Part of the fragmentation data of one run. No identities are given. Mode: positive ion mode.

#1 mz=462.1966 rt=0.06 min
83.0503 (57), 99.0445 (215), 111.0456 (157), 129.0560 (98), 155.0723 (999), 156.0749 (44), 173.0834 (138), 215.0945 (162), 243.1249 (46), 431.1917 (446), 432.2012 (99)

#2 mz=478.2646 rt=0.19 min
111.0449 (52), 155.0701 (549), 173.0808 (211), 217.1102 (104), 389.1884 (122), 390.1876 (42), 433.2062 (999), 434.2094 (318), 478.2649 (605)

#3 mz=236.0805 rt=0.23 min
155.0701 (299), 163.0298 (117), 169.9328 (214), 173.0809 (129), 183.9147 (201), 185.9305 (70), 201.9226 (235), 203.9382 (187), 213.9225 (999), 214.0853 (104), 214.9264 (86), 219.9340 (103), 231.9331 (180), 236.0802 (334)

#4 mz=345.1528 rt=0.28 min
111.0451 (63), 114.0932 (156), 147.0204 (47), 155.0722 (317), 173.0831 (229), 217.1104 (146), 219.2485 (45), 223.8608 (43), 232.9099 (49), 232.9317 (223), 250.9415 (172), 321.3165 (42), 322.8672 (72), 345.1517 (999)

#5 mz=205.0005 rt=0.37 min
84.9602 (999), 91.0558 (329), 116.1073 (810), 128.9509 (776), 146.9615 (768), 147.0796 (364), 149.0711 (735), 150.9915 (304), 177.0065 (680), 179.0002 (428), 187.9865 (303), 192.9641 (320), 194.9561 (277), 195.0204 (856)

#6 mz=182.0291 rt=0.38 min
113.9639 (571), 116.9663 (147), 130.9818 (210), 131.9741 (279), 141.9585 (90), 144.9973 (158), 156.9974 (92), 158.0167 (45), 159.0130 (999), 159.9690 (125), 160.0134 (110), 161.0088 (43)

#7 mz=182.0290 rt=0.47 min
90.9481 (51), 113.9638 (843), 116.9663 (152), 130.9818 (220), 131.9742 (420), 141.9584 (127), 144.9973 (149), 156.9974 (78), 159.0129 (999), 159.9690 (200), 160.0134 (107), 161.0091 (49)

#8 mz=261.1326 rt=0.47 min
83.0505 (51), 84.9609 (47), 111.0456 (105), 114.0915 (211), 132.1019 (999), 149.0235 (61), 155.0700 (514), 156.0762 (44), 158.1198 (74), 173.0831 (165), 237.9120 (49), 244.0961 (41), 261.1359 (286)

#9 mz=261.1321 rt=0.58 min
83.0504 (69), 100.0768 (43), 111.0455 (116), 114.0916 (180), 127.0767 (52), 129.0561 (54), 132.1019 (536), 149.0231 (90), 155.0702 (643), 156.0755 (53), 158.1195 (73), 173.0806 (208), 237.9121 (51), 261.1312 (999)

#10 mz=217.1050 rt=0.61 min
83.0497 (43), 89.0601 (27), 101.0600 (41), 111.0442 (160), 127.0754 (14), 129.0546 (65), 155.0701 (293), 156.0736 (32), 173.0807 (224), 174.0842 (24), 194.9431 (17), 199.0965 (27), 200.0427 (56), 217.1046 (999)

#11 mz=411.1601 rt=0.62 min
217.0692 (568), 218.0755 (60), 411.1621 (999)

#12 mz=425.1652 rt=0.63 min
214.0596 (44), 217.0694 (412), 231.0849 (999), 232.0884 (125)

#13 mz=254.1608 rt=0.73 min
89.0601 (46), 149.0708 (92), 192.0766 (999), 193.0803 (121), 209.1031 (569), 210.1063 (83)

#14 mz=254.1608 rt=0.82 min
149.0708 (70), 192.0766 (999), 193.0803 (116), 209.1031 (562), 210.1065 (75)

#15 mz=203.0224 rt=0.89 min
83.0504 (106), 99.0456 (90), 101.0612 (169), 111.0442 (253), 129.0546 (159), 139.9840 (91), 141.0239 (112), 159.0330 (310), 159.0938 (123), 163.9422 (99), 177.0460 (87), 185.0148 (374), 185.0732 (94), 203.0225 (999)

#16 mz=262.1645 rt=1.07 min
83.0502 (89), 84.9607 (111), 89.0606 (73), 100.0766 (97), 101.0607 (79), 111.0454 (269), 114.0923 (75), 129.0554 (78), 149.0242 (64), 155.0704 (999), 156.0755 (342), 173.0831 (421), 176.9138 (63), 217.1100 (62)

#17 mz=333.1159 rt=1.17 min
132.3035 (38), 140.0682 (571), 141.0728 (37), 151.3196 (33), 169.3539 (32), 212.2917 (34), 219.4930 (38), 333.1147 (999)

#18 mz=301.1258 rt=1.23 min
89.0602 (288), 133.0877 (150), 134.0910 (29), 149.0731 (121), 155.0717 (34), 177.1138 (54), 180.2265 (30), 214.0615 (47), 283.1775 (61), 301.1251 (999)

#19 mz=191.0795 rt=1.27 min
101.0600 (295), 105.9644 (150), 111.0443 (286), 116.9663 (505), 129.0547 (205), 133.0647 (109), 139.9820 (685), 149.0709 (498), 155.0722 (248), 163.0281 (98), 167.9769 (999), 173.0809 (613), 175.0502 (99), 191.0814 (190)

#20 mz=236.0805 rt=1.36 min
155.0722 (407), 163.0299 (194), 169.9349 (226), 173.0808 (180), 183.9147 (166), 193.0996 (105), 201.9258 (204), 203.9381 (213), 213.9223 (999), 214.0854 (139), 217.1103 (93), 219.9371 (88), 231.9367 (136), 236.0800 (463)

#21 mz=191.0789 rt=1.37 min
83.0497 (119), 101.0600 (351), 105.9645 (122), 111.0456 (298), 116.9663 (552), 121.0761 (99), 129.0545 (221), 133.0647 (125), 139.9820 (692), 149.0708 (583), 155.0701 (243), 167.9769 (999), 168.9801 (123), 173.0808 (699)

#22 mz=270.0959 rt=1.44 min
108.0686 (47), 123.0918 (999), 149.0709 (47), 186.2213 (48), 270.0962 (284)

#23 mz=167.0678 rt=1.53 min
84.9602 (360), 102.9705 (84), 116.9663 (240), 120.9811 (44), 126.0914 (999), 127.0753 (104), 139.9820 (173), 144.9609 (53), 149.0707 (50), 167.0678 (88)

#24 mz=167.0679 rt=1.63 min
84.9602 (205), 102.9706 (46), 116.9663 (105), 126.0914 (999), 127.0754 (85), 139.9820 (82), 167.0675 (64)

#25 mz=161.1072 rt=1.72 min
80.9456 (62), 98.9558 (19), 114.9712 (26), 115.9702 (29), 116.9663 (212), 137.9868 (45), 138.9858 (53), 139.9820 (465), 146.0836 (27), 161.1072 (999)

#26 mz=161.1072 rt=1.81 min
80.9456 (29), 98.9558 (10), 114.9713 (12), 115.9702 (12), 116.9663 (90), 119.0605 (70), 133.0759 (9), 137.9867 (21), 138.9857 (24), 139.9820 (215), 146.0836 (28), 161.1071 (999)

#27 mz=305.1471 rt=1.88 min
99.0452 (196), 111.0458 (161), 139.0741 (180), 145.0654 (158), 145.0753 (999), 155.0718 (711), 155.1192 (280), 173.0824 (306), 228.7748 (195), 253.8831 (210), 263.0236 (188), 264.0099 (683), 268.0657 (190), 273.1345 (390)

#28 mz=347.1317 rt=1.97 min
114.0928 (5), 136.0629 (6), 155.0716 (9), 173.0821 (11), 187.0598 (9), 217.1101 (5), 231.0865 (5), 248.2555 (6), 259.0819 (10), 272.7161 (5), 275.1138 (17), 303.1089 (18), 347.1309 (999)

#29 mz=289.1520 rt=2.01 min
90.9776 (41), 111.0453 (82), 114.0928 (123), 145.0736 (999), 146.0785 (77), 158.1173 (213), 189.0634 (408), 237.9102 (44)

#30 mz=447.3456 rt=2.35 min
89.0608 (54), 103.0768 (40), 149.0724 (111), 155.0719 (56), 167.1188 (79), 193.1005 (120), 301.0591 (999), 302.0684 (146), 319.0692 (397)

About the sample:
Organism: Homo sapiens
Mass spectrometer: Q Exactive
Preparation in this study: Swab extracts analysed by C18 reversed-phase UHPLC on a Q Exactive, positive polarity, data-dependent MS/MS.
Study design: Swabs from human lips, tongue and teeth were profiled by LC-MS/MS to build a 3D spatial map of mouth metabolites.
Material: mouth swab
Method: C18 RP-UHPLC, Q Exactive, positive mode
Dataset: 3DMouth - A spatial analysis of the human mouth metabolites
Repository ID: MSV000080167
